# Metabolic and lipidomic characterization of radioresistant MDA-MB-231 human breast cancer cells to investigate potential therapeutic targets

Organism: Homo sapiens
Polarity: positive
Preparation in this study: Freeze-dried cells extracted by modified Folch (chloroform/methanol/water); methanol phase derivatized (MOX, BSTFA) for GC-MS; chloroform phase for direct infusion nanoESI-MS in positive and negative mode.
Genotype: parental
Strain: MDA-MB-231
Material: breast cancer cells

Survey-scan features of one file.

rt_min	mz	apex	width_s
0.78	627.8	2.0e4	16
0.78	815.7	1.8e4	2
0.78	896.7	1.8e4	11
0.78	622.7	1.7e4	6
0.78	816.8	3.3e4	3
0.78	772.7	2.4e4	10
0.78	1087.6	2.0e4	2
0.78	575.6	2.0e4	3
0.78	631.2	1.7e4	2
0.78	621.3	1.6e4	2
0.78	814.1	1.6e4	2
0.78	606.6	2.3e4	4
0.78	797.6	2.0e4	13
0.78	814.3	1.9e4	10
0.78	1169.6	1.7e4	1
0.78	1042.5	1.6e4	2
0.78	1009.7	2.4e4	3
0.78	821.4	2.3e4	9
0.78	730.6	2.1e4	9
0.79	746.5	3.5e4	5
0.79	744.5	2.4e4	5
0.79	704.5	2.3e4	6
0.79	614.9	2.0e4	7
0.79	774.1	1.8e4	4
0.79	685.0	1.7e4	2
0.79	578.4	3.3e4	4
0.79	817.0	3.1e4	18
0.79	1035.3	2.1e4	9
0.79	585.3	1.9e4	1
0.79	537.0	1.8e4	3
0.79	976.7	1.8e4	1
0.79	580.9	1.7e4	8
0.79	820.3	3.4e4	3
0.79	810.6	2.5e4	6
0.79	822.6	2.0e4	9
0.79	504.6	2.0e4	3
0.79	806.2	2.0e4	4
0.79	833.9	2.0e4	5
0.79	613.3	1.9e4	3
0.79	622.9	1.8e4	9
0.79	616.9	1.8e4	3
0.79	613.0	2.6e4	2
0.79	799.5	2.2e4	7
0.79	782.8	2.1e4	1
0.79	640.3	1.8e4	16
0.79	733.3	2.8e4	0
0.79	585.1	2.2e4	2
0.79	1034.5	2.0e4	16
0.79	986.3	1.9e4	3
0.79	677.1	1.9e4	10
0.79	1042.8	1.7e4	5
0.79	813.5	1.7e4	5
0.79	633.2	1.6e4	5
0.80	627.0	2.8e4	11
0.80	595.5	2.7e4	2
0.80	1087.8	2.6e4	1
0.80	794.5	2.0e4	8
0.80	835.9	1.9e4	7
0.80	1033.3	1.8e4	4
0.80	813.0	1.8e4	2
0.80	896.7	1.7e4	6
0.80	842.9	1.6e4	2
0.80	703.5	2.5e4	10
0.80	532.4	2.1e4	1
0.80	615.3	1.9e4	7
0.80	1034.9	1.8e4	13
0.80	562.5	1.6e4	2
0.80	592.8	3.3e4	3
0.80	784.3	3.3e4	4
0.80	1054.1	2.9e4	1
0.80	833.2	2.4e4	8
0.80	721.4	2.4e4	5
0.80	985.3	2.2e4	9
0.80	821.0	2.1e4	2
0.80	593.6	2.1e4	4
0.80	676.0	1.7e4	5
0.80	718.5	2.7e4	4
0.80	815.0	2.3e4	26
0.80	811.3	2.1e4	2
0.80	617.2	1.9e4	9
0.80	824.8	1.9e4	11
0.80	808.3	1.8e4	2
0.80	770.4	1.8e4	6
0.80	806.4	1.8e4	8
0.80	643.2	1.7e4	2
0.80	1035.0	1.7e4	3
0.80	730.5	1.7e4	8
0.80	640.2	1.6e4	1
0.80	768.5	2.8e4	10
0.80	759.6	2.7e4	3
0.80	640.6	2.0e4	1
0.80	776.1	1.6e4	6
0.81	732.1	2.9e4	2
0.81	815.9	2.6e4	8
0.81	508.7	2.4e4	6
0.81	1169.3	1.8e4	3
0.81	816.6	2.7e4	4
0.81	626.1	2.4e4	11
0.81	532.2	2.4e4	5
0.81	799.1	2.0e4	2
